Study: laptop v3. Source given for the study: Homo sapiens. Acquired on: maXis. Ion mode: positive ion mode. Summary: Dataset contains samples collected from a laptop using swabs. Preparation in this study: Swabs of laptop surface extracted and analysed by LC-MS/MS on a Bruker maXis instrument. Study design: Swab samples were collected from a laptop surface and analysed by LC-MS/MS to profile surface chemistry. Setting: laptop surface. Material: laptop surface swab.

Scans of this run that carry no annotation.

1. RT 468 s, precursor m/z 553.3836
(76.037, 6), (158.959, 10), (233.110, 10), (249.118, 6), (352.902, 6), (489.347, 12), (490.348, 9), (510.978, 6), (550.715, 11), (551.037, 12), (551.385, 35), (551.623, 7), (551.688, 7), (553.382, 100)

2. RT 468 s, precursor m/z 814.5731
(234.130, 5), (421.159, 7), (501.351, 8), (507.240, 5), (610.503, 5), (677.485, 5), (705.485, 5), (775.221, 5), (811.509, 7), (811.569, 6), (812.462, 6), (812.505, 7), (812.570, 7), (814.570, 100)

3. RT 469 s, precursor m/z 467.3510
(71.082, 9), (105.073, 9), (134.103, 9), (185.876, 13), (201.006, 11), (214.078, 9), (265.965, 8), (296.022, 9), (312.250, 9), (424.307, 10), (440.273, 10), (450.423, 10), (465.363, 11), (467.353, 100)

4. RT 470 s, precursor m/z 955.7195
(175.111, 6), (226.948, 7), (233.116, 100), (234.123, 19), (335.175, 6), (345.209, 6), (477.356, 6), (489.355, 95), (490.361, 38), (491.368, 16), (492.364, 13), (815.494, 5), (953.575, 6), (953.677, 66)

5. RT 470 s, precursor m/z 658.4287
(183.121, 16), (184.885, 15), (200.147, 21), (228.141, 19), (230.116, 18), (246.151, 36), (292.154, 28), (401.225, 16), (486.279, 17), (523.382, 17), (546.294, 18), (589.404, 19), (598.410, 16), (658.431, 100)

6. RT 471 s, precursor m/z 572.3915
(202.122, 17), (220.134, 16), (244.965, 11), (248.127, 43), (317.169, 35), (317.209, 16), (348.148, 10), (400.243, 31), (401.242, 18), (460.267, 28), (461.270, 16), (512.369, 18), (512.444, 11), (572.393, 100)

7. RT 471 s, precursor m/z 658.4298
(200.143, 14), (228.134, 16), (256.133, 13), (292.148, 19), (317.172, 17), (401.239, 15), (403.243, 18), (405.226, 16), (443.322, 14), (486.284, 24), (598.406, 15), (599.438, 14), (600.420, 20), (658.426, 100)

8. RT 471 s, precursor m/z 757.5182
(233.115, 6), (306.163, 4), (352.812, 4), (379.232, 4), (391.280, 8), (431.278, 8), (503.297, 6), (731.467, 4), (753.514, 4), (754.510, 6), (755.483, 9), (755.521, 5), (755.998, 6), (757.518, 100)

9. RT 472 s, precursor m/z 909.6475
(191.103, 7), (233.115, 10), (289.103, 6), (345.175, 6), (383.205, 8), (521.341, 6), (577.408, 7), (613.398, 7), (905.616, 7), (906.657, 7), (907.581, 9), (907.611, 10), (907.638, 9), (909.645, 100)

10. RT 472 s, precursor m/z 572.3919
(133.105, 9), (174.127, 16), (175.114, 14), (176.110, 11), (202.125, 15), (203.123, 10), (231.118, 10), (248.126, 45), (266.139, 9), (317.171, 11), (400.249, 18), (460.273, 15), (512.374, 20), (572.392, 100)

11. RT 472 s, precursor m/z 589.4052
(247.208, 3), (291.161, 3), (317.223, 3), (331.150, 5), (333.166, 24), (334.171, 9), (335.182, 7), (377.301, 4), (404.115, 3), (552.353, 3), (572.726, 3), (587.398, 10), (587.430, 7), (589.408, 100)

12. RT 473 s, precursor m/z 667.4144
(107.002, 12), (109.098, 9), (292.179, 10), (317.161, 13), (353.234, 13), (474.764, 10), (595.130, 10), (599.426, 100), (600.433, 62), (621.415, 29), (622.420, 20), (664.470, 23), (664.909, 11), (665.480, 61)

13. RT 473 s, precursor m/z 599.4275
(93.073, 13), (107.080, 13), (193.068, 12), (259.006, 12), (274.124, 15), (275.168, 12), (313.269, 15), (317.172, 20), (330.090, 14), (345.166, 14), (345.205, 27), (365.136, 15), (596.897, 12), (599.430, 100)

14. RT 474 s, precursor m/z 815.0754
(331.276, 2), (337.089, 2), (365.144, 3), (500.270, 2), (517.401, 2), (676.499, 2), (685.434, 2), (747.475, 2), (811.556, 3), (812.517, 3), (812.563, 4), (812.654, 3), (813.559, 5), (815.073, 100)

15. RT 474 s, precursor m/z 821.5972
(331.185, 5), (365.135, 3), (369.233, 3), (380.247, 3), (486.359, 3), (544.252, 4), (563.315, 3), (563.351, 3), (755.524, 3), (757.533, 4), (817.592, 3), (818.544, 4), (819.571, 6), (821.595, 100)

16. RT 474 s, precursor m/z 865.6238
(133.025, 12), (252.871, 13), (393.249, 13), (443.299, 16), (599.329, 16), (733.508, 12), (735.523, 15), (778.648, 13), (799.605, 12), (858.766, 13), (861.559, 15), (862.542, 22), (863.578, 23), (865.620, 100)

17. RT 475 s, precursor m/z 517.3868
(145.099, 3), (233.113, 8), (261.146, 100), (262.151, 17), (517.388, 31)

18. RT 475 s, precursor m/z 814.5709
(111.120, 2), (287.177, 2), (457.324, 2), (474.361, 2), (477.359, 4), (517.390, 3), (550.285, 2), (654.613, 2), (810.568, 3), (811.519, 4), (812.512, 5), (812.569, 4), (812.581, 5), (814.572, 100)

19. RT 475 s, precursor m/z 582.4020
(225.163, 3), (226.958, 3), (263.248, 3), (443.308, 4), (445.313, 3), (515.363, 3), (515.378, 4), (516.384, 3), (517.387, 3), (579.278, 3), (579.400, 5), (580.412, 3), (580.464, 3), (582.403, 100)

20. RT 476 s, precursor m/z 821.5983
(147.122, 10), (209.118, 10), (251.144, 13), (271.159, 11), (365.192, 10), (427.263, 9), (571.380, 9), (661.493, 12), (669.471, 10), (786.529, 9), (800.887, 9), (818.591, 19), (819.543, 24), (821.598, 100)

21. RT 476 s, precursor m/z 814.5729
(108.006, 2), (207.064, 2), (299.130, 2), (467.371, 2), (535.299, 2), (675.484, 2), (751.517, 2), (760.878, 2), (808.061, 2), (811.501, 2), (811.585, 2), (812.557, 3), (812.609, 2), (814.572, 100)

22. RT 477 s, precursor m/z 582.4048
(129.981, 2), (235.153, 2), (261.144, 2), (293.179, 1), (331.215, 1), (341.161, 2), (367.350, 2), (574.045, 2), (575.518, 2), (579.397, 3), (579.428, 3), (580.434, 3), (580.715, 2), (582.403, 100)

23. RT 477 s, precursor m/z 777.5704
(139.109, 6), (221.108, 6), (261.148, 9), (348.055, 6), (502.281, 6), (517.275, 7), (519.286, 11), (520.263, 9), (587.423, 6), (619.612, 6), (773.568, 7), (774.532, 11), (775.526, 26), (777.565, 100)

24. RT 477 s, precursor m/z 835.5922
(126.109, 13), (226.952, 23), (239.248, 13), (317.209, 13), (353.226, 31), (482.280, 19), (487.394, 14), (533.327, 20), (551.279, 15), (647.482, 12), (718.042, 13), (733.539, 14), (833.562, 51), (835.592, 100)

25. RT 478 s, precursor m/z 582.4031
(118.051, 2), (226.954, 2), (226.989, 2), (261.141, 2), (262.281, 2), (263.206, 1), (354.057, 1), (396.405, 1), (515.375, 2), (517.385, 4), (542.574, 1), (579.417, 5), (579.462, 2), (582.403, 100)

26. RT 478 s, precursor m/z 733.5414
(212.104, 3), (226.951, 5), (293.186, 4), (298.185, 3), (337.097, 6), (360.220, 3), (475.262, 5), (645.448, 4), (663.481, 5), (665.490, 5), (687.493, 4), (725.928, 4), (731.508, 8), (733.541, 100)

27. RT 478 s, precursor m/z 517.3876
(261.147, 100), (262.150, 17), (263.163, 5), (275.158, 3), (517.388, 46)

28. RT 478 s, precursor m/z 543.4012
(111.085, 8), (113.006, 9), (119.102, 9), (137.094, 8), (146.168, 9), (163.110, 15), (228.123, 9), (259.010, 8), (261.146, 100), (262.147, 34), (289.138, 11), (291.155, 8), (302.216, 8), (543.401, 32)

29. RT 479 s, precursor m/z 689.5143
(167.049, 4), (267.116, 6), (405.220, 5), (431.197, 5), (431.235, 5), (432.237, 5), (433.224, 9), (434.225, 5), (435.234, 6), (618.446, 5), (686.456, 4), (686.499, 7), (687.466, 14), (689.514, 100)

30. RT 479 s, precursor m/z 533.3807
(190.867, 3), (190.971, 3), (249.103, 6), (249.123, 7), (250.124, 3), (252.744, 3), (277.140, 8), (301.176, 4), (475.323, 3), (475.362, 4), (523.072, 3), (531.370, 6), (531.454, 4), (533.382, 100)

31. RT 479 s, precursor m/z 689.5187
(165.015, 5), (207.012, 5), (267.115, 7), (350.195, 6), (359.212, 6), (360.223, 7), (361.235, 6), (403.216, 6), (407.268, 5), (431.245, 7), (591.425, 5), (663.477, 5), (687.452, 20), (689.514, 100)

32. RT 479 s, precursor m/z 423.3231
(106.064, 10), (141.062, 9), (147.844, 8), (185.131, 8), (187.119, 11), (191.076, 9), (343.780, 9), (348.307, 5), (348.419, 7), (357.143, 9), (407.158, 5), (421.239, 16), (423.322, 100)

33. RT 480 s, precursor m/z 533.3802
(132.089, 5), (188.004, 4), (219.117, 4), (227.166, 4), (249.111, 6), (279.151, 6), (280.164, 4), (295.150, 4), (303.218, 5), (466.979, 4), (531.334, 6), (531.370, 6), (531.428, 4), (533.383, 100)

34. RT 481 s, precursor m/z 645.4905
(210.122, 4), (319.195, 5), (335.226, 4), (336.927, 5), (347.226, 4), (348.221, 5), (391.203, 5), (391.243, 6), (579.434, 4), (603.927, 4), (625.464, 4), (643.459, 10), (643.501, 7), (645.488, 100)

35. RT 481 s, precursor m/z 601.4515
(64.026, 5), (119.088, 5), (158.960, 10), (193.079, 6), (226.949, 5), (261.148, 8), (317.180, 6), (345.201, 47), (346.211, 15), (347.207, 6), (533.386, 16), (599.411, 7), (599.449, 7), (601.460, 100)

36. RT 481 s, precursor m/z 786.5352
(163.071, 6), (171.098, 6), (209.083, 6), (226.955, 9), (624.540, 6), (649.484, 7), (698.125, 6), (783.551, 15), (783.609, 8), (784.197, 6), (784.448, 7), (784.543, 6), (784.607, 12), (786.540, 100)

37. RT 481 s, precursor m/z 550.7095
(70.043, 6), (256.252, 5), (265.144, 5), (275.966, 6), (295.154, 6), (347.248, 8), (348.017, 7), (438.226, 6), (527.999, 5), (540.472, 6), (547.400, 15), (548.275, 6), (548.399, 6), (550.710, 100)

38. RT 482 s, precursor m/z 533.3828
(120.091, 3), (126.093, 3), (184.884, 3), (274.812, 4), (275.122, 5), (275.165, 3), (277.143, 6), (279.137, 3), (282.285, 3), (456.958, 3), (503.896, 3), (531.352, 7), (531.386, 5), (533.380, 100)

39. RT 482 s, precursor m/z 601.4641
(217.997, 7), (226.949, 8), (230.937, 6), (343.201, 8), (345.208, 13), (346.200, 9), (359.220, 7), (411.376, 6), (515.324, 6), (533.375, 12), (551.395, 8), (599.383, 6), (599.439, 13), (601.461, 100)

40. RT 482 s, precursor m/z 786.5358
(119.004, 6), (132.991, 7), (190.117, 6), (226.953, 9), (294.242, 7), (333.205, 7), (429.269, 6), (503.289, 8), (522.382, 6), (624.558, 7), (782.563, 8), (783.555, 14), (784.521, 8), (786.533, 100)

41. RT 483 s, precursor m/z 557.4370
(96.983, 4), (177.135, 4), (264.999, 3), (275.128, 3), (279.147, 4), (299.185, 3), (301.141, 6), (303.154, 6), (317.172, 7), (318.180, 5), (320.750, 3), (485.341, 4), (555.362, 5), (557.440, 100)

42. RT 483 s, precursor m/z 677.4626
(63.079, 24), (129.988, 27), (337.110, 44), (351.241, 25), (365.140, 33), (417.239, 33), (419.229, 32), (523.350, 27), (589.434, 26), (673.474, 38), (674.467, 83), (675.469, 85), (675.950, 38), (677.467, 100)

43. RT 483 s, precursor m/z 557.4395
(95.087, 4), (121.067, 4), (147.083, 4), (173.096, 4), (231.151, 4), (301.142, 13), (302.145, 7), (303.152, 10), (305.175, 4), (311.291, 4), (317.163, 6), (389.276, 4), (400.052, 5), (557.438, 100)

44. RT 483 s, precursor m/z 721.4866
(227.124, 22), (228.159, 16), (249.128, 16), (401.224, 16), (435.238, 17), (437.230, 27), (463.277, 19), (533.393, 19), (575.403, 17), (619.433, 18), (717.466, 18), (718.457, 20), (719.504, 59), (721.493, 100)

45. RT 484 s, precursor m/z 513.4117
(111.074, 3), (128.960, 5), (158.969, 3), (220.228, 3), (233.116, 4), (235.134, 7), (259.122, 4), (310.740, 3), (313.252, 4), (349.983, 4), (369.357, 5), (501.516, 3), (511.402, 4), (513.412, 100)

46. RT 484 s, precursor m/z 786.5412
(158.963, 14), (226.949, 10), (228.968, 10), (255.139, 9), (503.313, 9), (519.322, 10), (529.321, 10), (531.356, 10), (532.482, 9), (587.383, 12), (715.454, 12), (783.495, 9), (783.540, 19), (786.537, 100)

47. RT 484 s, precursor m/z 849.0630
(265.953, 11), (337.106, 11), (533.377, 17), (814.572, 74), (814.908, 12), (815.075, 100), (815.568, 58), (816.080, 15), (816.575, 22), (845.553, 27), (845.585, 24), (846.504, 17), (846.570, 23), (846.590, 30)

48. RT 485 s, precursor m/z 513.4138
(96.097, 5), (131.088, 5), (180.063, 5), (259.023, 5), (259.138, 5), (260.182, 5), (330.249, 6), (366.401, 5), (375.181, 5), (457.320, 6), (465.851, 6), (482.787, 7), (499.372, 5), (513.415, 100)

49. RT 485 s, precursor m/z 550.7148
(139.987, 9), (153.007, 7), (219.957, 8), (284.894, 9), (291.156, 11), (299.164, 11), (314.305, 8), (415.276, 20), (416.298, 12), (463.994, 8), (483.261, 8), (547.389, 20), (548.399, 10), (550.711, 100)

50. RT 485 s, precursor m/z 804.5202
(158.963, 24), (173.172, 23), (197.975, 23), (476.266, 17), (482.372, 17), (501.289, 17), (543.411, 19), (545.369, 17), (736.532, 77), (737.536, 100), (738.543, 24), (801.544, 27), (802.100, 26), (802.655, 23)

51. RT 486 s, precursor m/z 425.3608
(107.082, 8), (117.068, 9), (121.063, 8), (129.074, 9), (159.117, 11), (175.112, 10), (185.093, 9), (201.124, 8), (203.129, 8), (229.040, 9), (276.823, 10), (282.714, 8), (411.362, 22), (425.362, 100)

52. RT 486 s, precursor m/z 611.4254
(200.947, 4), (268.168, 3), (333.163, 4), (359.182, 4), (411.383, 3), (433.337, 3), (563.400, 3), (607.295, 4), (607.453, 3), (608.463, 4), (609.403, 3), (609.471, 4), (609.923, 4), (611.425, 100)

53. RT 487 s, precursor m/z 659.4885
(233.077, 29), (247.135, 17), (317.170, 31), (351.214, 16), (383.216, 15), (393.304, 23), (401.229, 100), (402.237, 25), (403.249, 96), (404.250, 63), (405.227, 20), (657.474, 46), (657.621, 15), (659.479, 55)

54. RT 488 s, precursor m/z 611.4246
(159.127, 2), (264.892, 2), (267.159, 1), (298.683, 2), (359.212, 2), (361.228, 2), (471.956, 2), (574.583, 2), (583.271, 2), (586.074, 2), (604.641, 2), (608.455, 3), (609.440, 5), (611.423, 100)

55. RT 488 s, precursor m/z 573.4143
(51.069, 4), (175.111, 3), (196.080, 4), (262.149, 4), (301.180, 5), (315.157, 10), (316.173, 4), (317.172, 100), (318.176, 34), (319.178, 9), (550.714, 4), (559.554, 4), (571.384, 11), (573.413, 33)

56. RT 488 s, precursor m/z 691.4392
(159.085, 19), (205.083, 36), (226.947, 20), (233.085, 25), (251.090, 62), (431.276, 25), (433.228, 30), (435.284, 19), (571.393, 23), (688.468, 29), (688.489, 22), (688.504, 43), (689.464, 75), (691.441, 100)

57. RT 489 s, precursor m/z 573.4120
(315.154, 5), (317.174, 100), (318.176, 28), (571.388, 3), (571.447, 3), (573.410, 27)

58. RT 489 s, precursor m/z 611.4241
(95.051, 1), (251.099, 1), (327.233, 1), (359.171, 2), (411.351, 1), (439.238, 1), (567.422, 1), (579.532, 1), (589.390, 1), (595.964, 1), (608.399, 1), (608.442, 2), (609.424, 3), (611.424, 100)

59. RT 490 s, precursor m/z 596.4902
(109.098, 15), (153.089, 16), (166.854, 15), (173.064, 16), (271.132, 15), (277.180, 22), (315.158, 15), (317.172, 100), (318.175, 20), (345.224, 30), (509.369, 19), (575.422, 18), (593.439, 16), (594.440, 20)

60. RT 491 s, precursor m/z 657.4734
(105.071, 13), (214.972, 15), (317.205, 13), (347.213, 13), (400.212, 15), (401.229, 100), (402.227, 15), (403.248, 21), (405.217, 28), (472.301, 13), (593.423, 14), (655.454, 29), (655.963, 15), (657.467, 56)

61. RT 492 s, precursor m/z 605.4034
(179.071, 17), (189.057, 18), (207.069, 15), (225.078, 22), (321.174, 16), (333.162, 15), (347.210, 19), (405.295, 12), (493.277, 22), (494.269, 13), (535.397, 14), (602.453, 16), (603.424, 47), (605.406, 100)

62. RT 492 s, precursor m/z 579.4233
(91.089, 13), (134.066, 12), (207.070, 12), (233.130, 13), (265.116, 14), (307.190, 13), (308.198, 17), (319.180, 21), (320.197, 15), (448.358, 13), (576.430, 41), (577.409, 28), (577.416, 43), (579.424, 100)

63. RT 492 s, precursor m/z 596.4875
(77.038, 10), (125.095, 16), (151.077, 10), (195.098, 18), (196.105, 11), (226.963, 10), (292.180, 10), (317.172, 100), (317.897, 10), (318.183, 28), (345.216, 13), (551.046, 10), (573.895, 11), (594.428, 14)

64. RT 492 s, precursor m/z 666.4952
(127.037, 15), (162.139, 15), (234.160, 14), (317.175, 20), (363.314, 13), (379.244, 19), (407.244, 19), (512.319, 13), (552.036, 14), (601.408, 20), (602.399, 17), (663.480, 42), (664.482, 25), (666.491, 100)

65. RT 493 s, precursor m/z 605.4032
(161.059, 41), (162.066, 34), (179.069, 29), (207.067, 64), (225.074, 52), (318.183, 26), (347.218, 31), (433.252, 25), (493.284, 26), (537.381, 38), (545.381, 46), (602.427, 28), (603.420, 57), (605.411, 100)

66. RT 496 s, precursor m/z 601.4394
(161.059, 9), (265.959, 8), (307.185, 7), (317.172, 100), (318.177, 20), (319.186, 8), (345.200, 54), (346.211, 7), (347.217, 12), (348.226, 6), (537.385, 8), (599.035, 6), (599.422, 32), (601.441, 21)

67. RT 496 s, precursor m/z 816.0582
(226.947, 8), (317.162, 11), (335.184, 7), (336.927, 8), (537.400, 10), (777.863, 7), (794.679, 7), (812.542, 11), (813.555, 21), (813.809, 8), (813.872, 8), (814.028, 8), (814.094, 8), (816.068, 100)

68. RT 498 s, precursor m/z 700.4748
(158.965, 55), (226.953, 34), (246.146, 42), (262.257, 58), (267.124, 30), (291.075, 30), (320.150, 44), (373.192, 29), (417.227, 41), (419.236, 58), (445.252, 39), (697.498, 93), (698.534, 25), (700.480, 100)

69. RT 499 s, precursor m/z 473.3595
(105.071, 7), (145.062, 8), (160.109, 8), (161.011, 8), (164.081, 8), (184.894, 10), (185.138, 11), (191.100, 8), (226.947, 7), (390.205, 8), (403.358, 9), (471.320, 7), (471.380, 7), (473.357, 100)

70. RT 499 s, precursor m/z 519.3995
(127.861, 8), (132.100, 7), (153.085, 7), (165.050, 8), (180.095, 8), (233.113, 100), (234.117, 23), (235.129, 45), (249.156, 7), (340.242, 8), (407.245, 15), (408.241, 8), (517.384, 26), (519.396, 41)

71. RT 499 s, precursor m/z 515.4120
(115.025, 9), (115.144, 7), (119.019, 7), (159.114, 7), (162.206, 8), (163.117, 7), (233.077, 8), (233.115, 100), (234.117, 11), (235.131, 18), (261.139, 11), (325.241, 7), (361.862, 7), (407.244, 11)

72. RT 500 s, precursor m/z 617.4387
(240.958, 6), (243.136, 7), (315.155, 6), (331.147, 10), (333.168, 20), (334.172, 12), (335.180, 10), (360.196, 6), (361.207, 7), (363.225, 6), (577.336, 7), (578.338, 6), (615.420, 11), (617.435, 100)

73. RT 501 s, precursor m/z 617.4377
(168.936, 11), (210.104, 12), (242.962, 8), (244.308, 7), (331.157, 9), (333.163, 45), (361.190, 16), (361.216, 8), (445.356, 8), (527.273, 7), (577.334, 8), (614.435, 12), (615.436, 34), (617.436, 100)

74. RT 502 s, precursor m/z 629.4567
(159.024, 22), (173.151, 41), (221.155, 23), (226.953, 30), (289.239, 29), (305.160, 22), (345.160, 24), (345.203, 41), (362.926, 32), (375.213, 26), (429.274, 29), (485.358, 24), (627.465, 36), (629.464, 100)

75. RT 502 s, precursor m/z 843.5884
(226.953, 15), (231.193, 12), (265.959, 16), (430.916, 12), (453.381, 14), (505.385, 19), (586.430, 17), (663.138, 12), (814.573, 16), (815.067, 18), (839.569, 15), (840.575, 17), (841.580, 33), (843.587, 100)

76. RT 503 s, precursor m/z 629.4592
(173.151, 50), (185.135, 30), (263.169, 30), (345.203, 50), (373.192, 30), (373.238, 45), (375.217, 25), (401.230, 26), (561.413, 31), (563.411, 32), (592.523, 34), (626.483, 32), (627.448, 56), (629.468, 100)

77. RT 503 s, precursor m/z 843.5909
(226.950, 15), (255.069, 7), (294.935, 7), (328.167, 7), (378.264, 8), (430.911, 13), (545.405, 9), (585.327, 7), (812.747, 7), (815.079, 10), (840.548, 8), (841.072, 7), (841.577, 20), (843.586, 100)

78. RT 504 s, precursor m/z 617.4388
(210.109, 6), (211.097, 8), (250.142, 7), (261.144, 7), (293.172, 7), (319.192, 8), (331.167, 6), (333.166, 10), (334.168, 10), (335.173, 17), (361.195, 6), (409.161, 7), (615.443, 8), (617.434, 100)

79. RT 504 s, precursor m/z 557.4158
(133.105, 15), (158.969, 18), (160.122, 17), (249.106, 15), (297.286, 16), (299.158, 25), (301.178, 100), (302.191, 15), (303.192, 57), (305.175, 23), (555.345, 15), (555.398, 19), (555.460, 19), (557.410, 49)

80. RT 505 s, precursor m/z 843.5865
(226.950, 8), (265.961, 10), (401.929, 10), (405.210, 12), (409.287, 7), (478.253, 8), (631.417, 8), (699.745, 8), (705.447, 9), (800.801, 8), (839.564, 13), (840.580, 13), (841.583, 18), (843.591, 100)

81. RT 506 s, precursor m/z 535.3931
(129.980, 9), (156.096, 9), (197.974, 9), (199.003, 9), (220.969, 9), (263.147, 9), (265.962, 9), (291.102, 9), (439.358, 10), (531.775, 9), (533.368, 11), (533.417, 12), (533.449, 12), (535.397, 100)

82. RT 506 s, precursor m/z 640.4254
(127.037, 52), (153.053, 58), (167.110, 55), (203.148, 52), (211.088, 73), (329.250, 55), (331.141, 56), (355.195, 57), (385.195, 100), (389.230, 65), (496.854, 58), (509.759, 76), (637.692, 56), (638.792, 59)

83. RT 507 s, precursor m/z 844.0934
(249.177, 5), (265.966, 5), (363.176, 5), (587.358, 5), (644.357, 5), (749.411, 5), (762.516, 5), (773.517, 6), (814.553, 8), (840.589, 7), (841.568, 19), (841.642, 9), (842.571, 13), (844.094, 100)

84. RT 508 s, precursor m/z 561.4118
(121.115, 14), (219.140, 18), (245.014, 15), (275.164, 18), (276.128, 24), (279.145, 14), (282.291, 17), (301.168, 17), (304.199, 15), (431.330, 14), (471.436, 15), (536.687, 18), (559.398, 49), (561.409, 100)

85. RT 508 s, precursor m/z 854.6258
(76.040, 10), (183.115, 9), (226.953, 22), (227.019, 8), (251.165, 9), (265.962, 15), (301.217, 9), (362.936, 10), (791.593, 8), (838.840, 9), (851.551, 13), (852.578, 16), (852.595, 14), (854.634, 100)

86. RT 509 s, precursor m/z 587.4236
(188.145, 17), (199.152, 18), (249.174, 17), (303.166, 19), (307.193, 43), (317.172, 100), (317.251, 16), (318.176, 25), (519.276, 16), (585.370, 20), (585.418, 28), (585.473, 24), (585.553, 26), (587.423, 35)

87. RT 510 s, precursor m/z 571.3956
(114.025, 15), (185.139, 18), (254.174, 19), (272.283, 16), (315.157, 100), (316.157, 27), (317.174, 77), (318.179, 26), (321.163, 17), (345.219, 16), (387.250, 17), (389.265, 16), (560.306, 20), (571.397, 37)

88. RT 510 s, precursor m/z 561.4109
(158.963, 5), (188.146, 6), (249.111, 5), (251.115, 5), (280.164, 6), (304.203, 5), (305.171, 10), (391.200, 5), (430.064, 5), (515.351, 5), (558.402, 5), (559.393, 10), (559.526, 9), (561.410, 100)

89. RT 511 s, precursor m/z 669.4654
(158.963, 4), (226.953, 5), (255.117, 3), (311.290, 4), (345.201, 3), (350.244, 3), (385.243, 3), (387.248, 4), (413.256, 3), (431.346, 4), (666.479, 5), (667.486, 6), (667.689, 2), (669.466, 100)

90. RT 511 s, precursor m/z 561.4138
(173.130, 10), (173.156, 6), (181.130, 6), (261.150, 6), (264.152, 6), (318.177, 7), (365.124, 7), (387.180, 7), (398.026, 9), (420.902, 6), (521.391, 6), (559.266, 8), (559.388, 9), (561.410, 100)

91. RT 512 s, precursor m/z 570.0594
(199.012, 8), (226.950, 22), (265.966, 11), (293.091, 8), (315.157, 48), (316.156, 20), (317.192, 11), (371.240, 9), (414.397, 8), (417.335, 11), (505.408, 10), (541.370, 8), (567.292, 11), (570.060, 100)
